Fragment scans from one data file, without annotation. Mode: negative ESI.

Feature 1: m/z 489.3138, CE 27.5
59.0124:100 78.9579:32 237.1858:24 71.0122:23 119.1565:22 473.4398:21 296.1721:19

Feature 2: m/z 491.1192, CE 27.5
191.0553:100 299.0558:55 491.1187:28 255.0659:22 317.0666:14 209.0602:12 85.0282:10 273.0772:9 225.0552:8 211.0394:7 93.0333:6 211.0753:6 198.0318:5 89.0231:5 199.0392:5 271.0606:5 87.0076:5 59.0125:4

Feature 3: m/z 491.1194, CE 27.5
191.0553:100 299.0560:88 491.1190:55 317.0665:38 255.0660:30 211.0757:27 93.0333:24 273.0766:23 209.0602:18 173.0448:12 85.0283:10 225.0555:10 59.0125:9 211.0408:8 71.0126:8 87.0076:8 212.0474:8 198.0315:7

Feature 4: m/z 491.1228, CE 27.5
135.9826:100 63.9611:33 72.9917:27 117.9719:21 73.9819:9 167.0339:2 310.3599:2

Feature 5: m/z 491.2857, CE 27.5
491.2858:100 59.0125:24 211.1333:17 71.0125:14 329.2330:13 191.0551:13 89.0231:9 101.0231:9 85.0281:6 119.0339:6 113.0233:5 293.2119:5 311.2217:4 93.0334:3 173.0450:3 72.9917:2 183.1382:2 229.1443:2

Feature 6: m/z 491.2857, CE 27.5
491.2858:100 59.0125:24 211.1333:17 71.0125:14 329.2330:13 191.0551:13 89.0231:9 101.0231:9 85.0281:6 119.0339:6 113.0233:5 293.2119:5 311.2217:4 93.0334:3 173.0450:3 72.9917:2 183.1382:2 229.1443:2

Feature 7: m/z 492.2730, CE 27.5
78.9577:100 492.2726:72 171.0056:21 152.9948:18 96.9683:8 93.0332:4 191.0549:2 171.1016:2 418.2367:2 59.0124:1 173.0446:1 70.9276:1 135.0441:1 474.2574:1

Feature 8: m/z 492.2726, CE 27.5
78.9577:100 492.2729:60 171.0054:19 152.9947:19 96.9684:10 135.0438:2 418.2347:2 59.0125:1 209.1178:1

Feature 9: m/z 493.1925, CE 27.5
59.0125:100 101.0232:24 69.0332:15 89.0230:11 71.0125:8 201.0756:6 68.9969:6 113.0232:5 119.0338:5 271.1183:4 120.9955:2 85.0283:2 122.9914:2 179.0553:1 83.0126:1 87.0075:1 161.0448:1

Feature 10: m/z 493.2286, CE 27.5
197.1176:100 59.0125:59 71.0125:36 433.2046:35 301.1656:32 101.0231:26 191.0552:19 85.0281:18 113.0233:17 89.0231:16 73.0282:10 161.0451:10 253.0921:9 93.0334:7 120.9956:6 99.0074:6 119.0337:6 173.0444:6

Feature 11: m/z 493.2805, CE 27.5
209.1176:100 171.1017:56 247.1336:21 493.2833:16 475.2699:14 265.1438:6 331.1919:6 125.0961:6 401.2334:5 59.0125:5 83.0490:5 163.1118:5 210.1212:4 227.1290:4 199.1695:4 149.0964:3 419.2431:3 383.2234:3

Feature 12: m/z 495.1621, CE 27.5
271.1086:100 136.0758:18 59.0125:12 108.0443:11 71.0125:8 89.0232:7 272.1122:6 495.1611:6 162.0550:5 253.0979:4 101.0234:4 119.0339:3 113.0232:2 256.0854:2 213.0661:2 238.0737:2 61.9869:2 85.0282:2

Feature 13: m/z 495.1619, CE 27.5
271.1086:100 59.0125:18 136.0757:15 71.0125:10 108.0443:9 89.0231:8 272.1122:5 162.0553:5 495.1597:5 101.0232:5 253.0977:4 119.0338:3 113.0234:3 85.0283:2 213.0661:2 243.1133:2 242.0686:2 451.1742:2

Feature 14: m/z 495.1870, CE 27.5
59.0125:100 71.0125:5 191.0553:4 89.0231:4 101.0233:3 61.9870:2 85.0283:2 113.0231:2 119.0337:2 96.9590:1 71.0727:1 78.9577:1 273.1514:1

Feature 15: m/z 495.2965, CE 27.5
187.0967:100 125.0961:68 307.1913:34 289.1809:19 97.0647:9 123.0804:8 199.1333:7 57.0332:4 188.1002:3 245.1897:3 308.1956:2 126.0995:2 69.8976:2 59.0124:2 123.0442:2 211.1331:2 143.1070:2 290.1845:2

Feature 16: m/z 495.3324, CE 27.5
311.2226:100 201.1125:24 139.1118:17 495.3332:10 293.2119:9 312.2261:5 167.1071:5 183.1019:5 245.0427:3 477.3205:3 152.9942:2 155.1068:2 267.2329:2 141.1274:1 57.0330:1 78.9578:1 111.0805:1 265.2173:1

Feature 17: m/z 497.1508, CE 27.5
59.0125:100 71.0125:44 93.0333:35 191.0553:30 101.0230:27 123.0438:23 151.0391:21 171.1015:21 89.0229:20 85.0281:16 141.0542:15 113.0231:12 133.0283:11 73.0280:9 109.0282:9 201.1119:9 87.0072:9 181.0501:8

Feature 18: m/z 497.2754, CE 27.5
105.0181:100 147.0288:89 71.0125:43 497.2763:16 73.0281:11 72.9918:11 191.0552:10 85.0281:9 75.0074:4 59.0124:4 87.0075:3 99.0074:3 57.0332:3 173.0447:3 93.0330:3 117.0182:2 106.0215:2 135.0444:2

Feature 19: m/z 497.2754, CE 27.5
135.0289:100 72.9918:83 75.0074:26 191.0189:13 497.2785:12 117.0183:9 87.0075:4 191.0550:3 99.0077:2 59.0126:2 136.0323:2 71.0126:1 89.0231:1 147.0292:1

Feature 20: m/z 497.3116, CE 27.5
187.0968:100 125.0961:63 269.2120:32 309.2068:32 291.1965:25 97.0647:10 225.2218:6 123.0804:4 197.1902:4 78.9576:4 152.9945:4 57.0331:3 59.0124:3 171.9828:3 247.2066:2 71.0488:2 188.1004:2 223.2062:2

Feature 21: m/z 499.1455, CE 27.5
499.1454:100 191.0553:85 93.0333:60 119.0490:26 173.0446:19 163.0391:16 87.0075:14 337.0924:14 67.0175:9 111.0438:7 96.9587:5 71.0125:5 85.0283:5 192.0590:3 379.1031:3 155.0339:3 59.0125:2 60.9916:2

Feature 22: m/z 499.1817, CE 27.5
191.0553:100 173.0446:52 93.0333:34 134.0362:16 467.1561:14 85.0281:9 499.1867:8 209.1174:8 437.1447:6 111.0439:6 87.0074:6 67.0176:5 59.0125:4 71.0125:4 192.0585:3 253.0922:2 137.0233:2 155.0339:2

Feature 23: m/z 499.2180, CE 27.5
111.0076:100 87.0075:9 173.0082:9 191.0553:4 59.0125:3 57.0332:3 402.1315:2 67.0176:2 499.2170:2 112.0110:2 85.0281:2 215.0705:2 229.0869:1 187.0757:1 71.0126:1

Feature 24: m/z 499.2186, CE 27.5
325.2016:100 142.9976:73 191.0555:62 173.0082:41 201.1122:35 59.0125:34 112.9871:28 307.1906:28 71.0126:28 213.1124:28 69.9671:19 93.0336:19 125.0962:18 402.1307:16 85.0281:15 215.0704:13 173.0445:13 309.2064:12

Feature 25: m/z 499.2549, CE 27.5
191.0553:100 85.0282:12 325.2017:7 59.0125:6 93.0332:5 71.0125:4 101.0232:4 87.0075:3 201.1123:3 163.0603:3 127.0389:2 73.0281:2 173.0445:2 192.0585:2 213.1125:2 307.1918:2 89.0230:2 111.0437:2

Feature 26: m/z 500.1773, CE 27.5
236.0923:100 500.1776:79 306.0980:60 68.9969:42 102.0548:38 101.0232:36 130.0499:26 338.1243:22 208.0974:15 107.0489:13 133.0284:11 132.0444:9 191.0553:8 218.0819:7 71.0126:5 237.0952:4 59.0123:4 85.0281:3

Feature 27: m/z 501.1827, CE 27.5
465.2061:100 421.2159:96 100.0027:36 387.2285:34 194.0997:33 375.2284:24 369.2180:22 323.1686:19 97.0648:18 237.1063:18 378.2109:16 180.0845:16 364.1956:15 241.0901:14 330.2077:11 191.1179:10 233.1300:10 422.2174:10

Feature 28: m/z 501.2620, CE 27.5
59.0124:100 501.2671:80 191.0551:56 457.3323:49 71.0124:49 168.9131:46 52.0674:45 52.0700:44 96.9590:43

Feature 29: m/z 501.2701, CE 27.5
59.0125:100 101.0232:16 71.0125:13 73.0281:11 113.0232:6 161.0446:5 83.0126:5 89.0231:4 119.0340:2 85.0285:2 399.2387:2 149.0449:2 191.0553:2 143.0339:2 70.9888:1 87.0076:1 131.0339:1 221.0668:1

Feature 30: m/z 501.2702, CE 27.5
191.0552:100 327.2169:12 85.0281:10 59.0125:9 201.1123:5 93.0332:5 87.0075:2 192.0585:2 71.0125:2 127.0391:2 171.1016:2 309.2070:2 213.1125:2 227.1282:2 173.0446:1 111.0438:1 215.0910:1 57.0331:1

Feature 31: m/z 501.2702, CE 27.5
59.0125:100 191.0555:7 303.1607:3 71.0125:3 101.0231:2 111.0076:2 89.0232:2 85.0279:1 93.0334:1 327.2192:1 381.2290:1 399.2394:1 113.0232:1 155.1061:1 87.0078:1 97.0643:1 173.0451:1 309.2085:1

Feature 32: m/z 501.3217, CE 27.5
501.3217:100 205.1590:31 457.3320:10 189.1273:8 249.1490:8 397.3096:4 413.3419:4 265.2167:4 59.0123:2 187.1115:2 395.9090:2 476.2387:1 152.9947:1 206.1615:1 253.1796:1 78.9574:1 190.9963:1 86.0493:1

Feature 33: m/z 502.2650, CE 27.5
502.2655:100 83.0489:57 59.0125:48 71.0125:34 350.1456:25 89.0231:23 93.0334:21 81.0332:20 101.0232:19 173.0448:17 449.1450:14 188.0918:12 113.0233:10 191.0554:10 85.0282:10 181.1227:9 119.0339:8 484.2556:7

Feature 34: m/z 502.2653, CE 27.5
502.2652:100 83.0489:65 59.0125:42 223.1333:39 350.1452:31 71.0125:26 89.0231:22 81.0332:21 188.0918:17 101.0232:16 113.0231:10 93.0333:9 449.1447:9 119.0337:9 173.0445:8 484.2562:7 85.0281:7 181.1224:6

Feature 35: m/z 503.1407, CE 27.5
179.0341:100 135.0441:77 341.0874:48 503.1432:3 180.0379:2 134.0365:2 342.0909:2 136.0474:1

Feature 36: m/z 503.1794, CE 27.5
96.9588:100 98.0235:14 96.9680:13 78.9578:7 59.0124:4 79.9561:3 71.0125:2 191.0553:2 89.0233:2 101.0234:1 85.0282:1 113.0230:1 87.0077:1 253.0857:1 276.9034:1

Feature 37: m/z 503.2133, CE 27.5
223.1334:100 503.2133:32 93.0333:13 59.0125:12 173.0448:10 71.0125:9 449.1451:9 253.0925:7 101.0232:6 83.0489:6 89.0231:6 224.1370:5 191.0552:5 87.0076:4 85.0281:3 113.0232:3 81.0334:3 467.1568:3

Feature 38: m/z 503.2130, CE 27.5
223.1333:100 503.2098:35 59.0125:13 93.0333:13 253.0927:12 71.0125:11 173.0446:11 191.0554:9 449.1443:9 89.0232:8 101.0232:8 87.0075:4 113.0234:4 85.0281:4 224.1364:4 467.1567:3 161.0447:3 133.0287:2

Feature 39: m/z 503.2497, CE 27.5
93.0332:100 59.0125:91 173.0444:86 191.0553:76 449.1451:67 71.0125:34 101.0232:24 87.0076:22 133.0284:21 111.0442:20 89.0233:20 69.0332:18 96.9588:15 467.1558:15 459.3470:14 352.0794:14 134.0359:13 85.0282:13

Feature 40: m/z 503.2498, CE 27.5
59.0125:100 173.0446:90 93.0333:82 191.0551:77 449.1453:60 71.0126:34 101.0232:27 467.1550:25 87.0074:22 85.0282:22 89.0231:20 69.0331:18 459.3490:17 133.0283:17 111.0437:16 67.0175:14 113.0231:14 96.9589:14

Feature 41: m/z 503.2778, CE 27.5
191.0554:100 59.0126:81 85.0283:40 71.0126:37 173.0451:35 457.3312:32 135.0441:29 99.0075:25 93.0334:23 96.9586:21 89.0231:20 173.0597:19 211.1332:19 137.0233:18 73.0282:18 109.0290:17 215.0705:16 203.0689:16

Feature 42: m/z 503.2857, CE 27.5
125.0961:100 209.1176:87 187.0966:58 471.2592:35 261.1341:31 227.1284:21 109.0647:16 97.0647:11 401.2695:9 123.0803:8 243.1234:7 83.0490:6 191.0552:6 453.2498:6 57.0332:5 406.1275:5 329.2490:5 459.3081:4

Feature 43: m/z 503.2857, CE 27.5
503.2849:100 93.0333:33 191.0552:29 59.0125:29 173.0446:27 71.0125:21 449.1454:21 211.1333:17 291.1964:14 101.0232:11 85.0282:10 87.0074:9 341.2324:9 89.0231:9 485.1219:8 111.0439:6 113.0232:6 67.0175:6

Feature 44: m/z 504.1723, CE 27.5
59.0125:100 123.0440:62 93.0333:47 140.0342:39 89.0231:31 101.0232:29 191.0554:28 71.0125:26 116.0342:24 74.0234:16 179.0551:16 113.0232:10 98.0235:10 119.0336:9 192.0588:9 264.0886:8 282.0977:7 85.0279:7

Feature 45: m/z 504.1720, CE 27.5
59.0125:100 123.0440:69 93.0333:48 98.0235:40 101.0232:36 116.0341:36 89.0231:34 140.0343:32 71.0126:28 155.0342:21 179.0547:19 191.0551:16 74.0235:15 119.0340:14 120.9955:11 68.9968:10 96.9590:9 113.0231:9

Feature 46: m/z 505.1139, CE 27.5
121.0283:100 417.0971:10 505.1131:8 313.0708:5 181.0650:4 122.0314:3 197.0601:3 225.0553:3 59.0125:2 96.9590:1

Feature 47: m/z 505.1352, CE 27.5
255.1025:100 505.1351:39 227.0706:23 109.0283:19 226.0632:13 108.0204:9 253.0871:9 256.1055:6 115.0026:5 93.0334:5 343.0807:5 71.0126:4 122.0360:4 299.0923:4 161.0601:3 135.0442:2 70.0398:2 59.0125:2

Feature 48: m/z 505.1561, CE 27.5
505.1558:100 127.0390:89 155.0340:84 101.0232:49 95.0126:27 59.0125:27 67.0175:25 273.0619:24 123.0441:22 71.0125:17 68.9969:17 89.0230:14 149.0236:8 69.0332:7 120.9955:7 161.0445:6 311.0762:6 191.0550:5

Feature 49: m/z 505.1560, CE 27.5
155.0340:100 505.1559:50 95.0126:23 59.0125:10 101.0232:9 123.0440:8 71.0125:7 273.0611:6 89.0231:5 149.0234:4 68.9968:4 156.0372:2 311.0764:2 99.0075:2 69.0333:2 113.0234:2 121.0284:2 119.0340:1

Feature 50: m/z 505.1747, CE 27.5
72.9740:100 505.1758:25 134.9747:23 59.0125:12 487.1655:12 71.0125:8 60.9739:7 89.0231:7 255.1027:6 245.1003:5 101.0232:5 263.1111:4 113.0233:4 119.0337:3 425.1632:3 85.0281:2 109.0284:2 488.1663:2

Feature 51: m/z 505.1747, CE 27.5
72.9740:100 134.9747:27 505.1749:21 487.1642:15 59.0125:9 60.9739:8 71.0125:7 245.1008:6 89.0232:5 425.1628:5 101.0232:4 263.1108:4 119.0339:3 113.0232:2 255.1014:2 488.1665:1 87.0075:1 85.0283:1

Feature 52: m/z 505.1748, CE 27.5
120.9954:100 505.1749:84 59.0125:68 89.0232:47 71.0125:44 191.0554:29 101.0232:27 119.0339:19 179.0551:19 237.0951:19 113.0233:18 87.0075:13 85.0282:12 93.0333:12 203.1071:9 161.0444:8 153.0913:7 173.0445:7

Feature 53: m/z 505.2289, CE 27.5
209.1175:100 191.0553:21 59.0125:17 253.0923:12 71.0125:10 173.0447:6 93.0332:5 429.3010:5 87.0075:4 133.0495:4 210.1210:4 101.0231:4 85.0281:4 73.0281:4 89.0231:3 235.0820:3 69.8789:2 97.0646:2

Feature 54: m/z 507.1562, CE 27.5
165.0396:100 191.0557:25 87.0075:20 105.0183:18 75.0074:11 74.9896:9 136.9899:8 99.0074:5 59.0124:5 177.0192:4 101.0233:4 85.0282:3 315.0720:3 89.0228:3 192.0594:3 109.0286:3 147.0287:3 64.0459:3

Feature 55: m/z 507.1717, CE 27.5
507.1714:100 69.0332:54 213.0763:49 113.0233:32 71.0125:24 95.0490:24 191.0556:22 59.0125:22 89.0232:18 169.0862:18 131.0341:10 107.0489:9 101.0230:8 149.0448:8 73.0282:7 151.0755:7 99.0440:7 87.0075:5

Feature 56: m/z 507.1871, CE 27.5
59.0125:100 71.0125:96 89.0232:96 293.0877:42 191.0555:33 101.0232:28 125.0233:28 149.0447:27 213.0912:26 131.0340:24 85.0282:18 113.0232:17 507.1895:13 87.0074:13 73.0282:11 107.0489:9 97.0282:9 72.9918:9

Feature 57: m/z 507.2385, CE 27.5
230.0943:100 309.2067:98 229.0863:82 59.0125:67 291.1967:60 201.0549:60 410.1584:53 191.0555:52 71.0125:42 89.0231:39 135.0289:34 202.0623:34 101.0232:29 187.0757:27 93.0332:19 201.0917:19 87.0075:18 203.0703:18

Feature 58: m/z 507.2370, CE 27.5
471.2596:100 291.1964:34 191.0554:29 211.1332:27 59.0125:25 71.0125:19 135.0290:16 230.0946:12 89.0232:11 472.2620:11 93.0334:9 101.0230:9 173.0447:9 229.0866:8 87.0076:8 247.0972:7 85.0282:7 78.9577:6

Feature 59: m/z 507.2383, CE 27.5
190.9977:100 507.2394:56 163.0027:24 492.2149:23 206.0213:12 192.0045:6 493.2191:2 119.0130:2 91.0176:1 78.9576:1 377.1398:1 152.9947:1 215.0923:1 279.2243:1 479.2095:1

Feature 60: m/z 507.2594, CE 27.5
463.2331:100 489.2491:51 209.1179:38 507.2569:36 125.0962:29 445.2212:27 96.9589:12 59.0125:11 207.1024:10 171.1016:10 225.1129:9 123.0805:8 163.1120:8 263.1278:7 97.0646:7 109.0647:7 68.9968:7 464.2362:7

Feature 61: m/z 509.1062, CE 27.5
92.9268:100 135.0441:94 189.0551:93 413.1086:64 207.0657:59 473.1294:56 191.0554:55 149.0599:46 311.0776:44 109.0285:35 221.0448:32 177.0548:30 161.0598:27 166.8599:18 401.1074:11 443.1191:10 174.0311:8 179.0345:8

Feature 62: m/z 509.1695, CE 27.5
509.1693:100 80.9639:58 225.0069:15 94.9796:14 71.0125:10 164.9853:10 79.9560:8 59.0125:7 209.1176:6 101.0232:6 152.9852:6 148.9905:6 122.9746:5 78.9847:5 85.0283:4 134.9748:4 191.0556:4 73.0282:3

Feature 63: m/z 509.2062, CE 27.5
273.1706:100 509.2054:82 59.0125:39 71.0125:27 259.1371:25 101.0231:23 87.0261:21 89.0230:21 87.0076:19 253.0925:19 191.0553:18 347.1857:15 249.0610:14 85.0283:14 421.1899:13 113.0232:12 197.1002:11 80.9639:8

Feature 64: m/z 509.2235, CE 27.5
477.1974:100 197.1176:81 169.1227:63 509.2275:35 59.0125:29 101.0231:18 71.0126:14 89.0231:13 191.0542:12 120.9953:9 253.0929:9 478.2011:9 113.0234:7 85.0282:7 119.0342:6 75.0075:6 87.0073:6 329.1143:5

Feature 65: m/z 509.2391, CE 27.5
509.2381:100 59.0125:86 71.0125:54 89.0231:53 101.0232:35 119.0338:25 113.0233:19 301.1807:12 85.0283:12 191.0555:11 179.0550:9 329.1758:9 72.9917:7 93.0333:5 87.0075:5 80.9637:4 173.0444:4 143.0338:4

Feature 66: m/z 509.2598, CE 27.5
59.0125:100 163.0602:77 80.9639:72 101.0231:62 71.0125:49 73.0281:33 89.0231:32 205.0708:28 87.0439:26 103.0388:23 449.2386:19 94.9796:18 225.0070:17 85.0282:16 143.0340:15 119.0338:15 131.0337:12 164.9854:12

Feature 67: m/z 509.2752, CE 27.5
209.1177:100 509.2748:48 207.1020:45 171.1016:26 225.1126:25 491.2642:19 109.0647:16 473.2541:14 163.1119:13 311.2217:11 185.1177:10 227.1285:10 83.0490:9 111.0438:9 125.0963:7 59.0124:7 97.0282:6 263.1287:6

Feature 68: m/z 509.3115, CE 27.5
201.1124:100 139.1118:40 307.1913:28 289.1804:16 183.1016:12 199.1333:6 57.0332:4 209.1178:4 225.1119:4 111.0801:3 123.0804:2 245.1906:2 202.1163:2 59.0123:2 70.8816:2 171.1024:2 217.1080:2 123.0440:1

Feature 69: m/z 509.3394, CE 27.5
209.1176:100 225.1127:59 69.8778:38 207.1017:38 171.1014:31 173.0448:28 191.0552:27 93.0331:24 491.2622:21 163.1122:17 201.1134:17 227.1289:17 125.0962:16 311.2209:15 71.0126:15 93.1016:13 417.3591:13 109.0642:12

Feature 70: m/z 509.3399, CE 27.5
209.1177:100 207.1022:43 225.1131:33 171.1013:22 491.2634:21 227.1281:19 109.0646:18 473.2544:16 111.0439:12 201.1123:11 83.0489:11 299.1505:10 163.1119:10 125.0963:9 185.1172:9 59.0124:8 97.0284:8 373.2388:7

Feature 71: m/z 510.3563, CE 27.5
436.3192:100 78.9577:81 59.0125:32 168.0421:16 347.2353:12 437.3224:9 365.2449:2 96.9683:1 155.1065:1 217.1075:1

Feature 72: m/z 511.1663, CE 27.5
71.0125:100 59.0125:92 89.0232:86 121.0285:81 149.0446:50 101.0234:46 191.0556:39 131.0338:25 93.0333:25 113.0231:23 85.0282:23 75.0074:22 73.0281:20 87.0074:12 139.0391:11 72.9918:10 123.0444:10 163.0606:8

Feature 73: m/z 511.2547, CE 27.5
511.2543:100 59.0125:74 71.0125:47 89.0231:45 101.0232:31 119.0339:22 113.0233:19 85.0282:8 179.0555:8 303.1964:7 58.0047:5 95.0127:5 331.1903:4 191.0560:4 72.9918:4 143.0339:4 161.0448:3 253.0466:3

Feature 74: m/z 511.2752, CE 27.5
451.2545:100 305.1969:79 59.0125:64 209.1177:51 101.0231:49 71.0125:32 85.0282:23 73.0281:18 171.1017:17 113.0231:16 83.0124:14 191.0552:14 161.0446:11 93.0333:9 452.2594:8 227.1283:7 211.1330:7 99.0074:6

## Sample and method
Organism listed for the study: Hydrangea macrophylla
Mass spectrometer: Q Exactive
Study: Reference metabolome of Hydrangea macrophylla, several tissues, redundant spectra removed
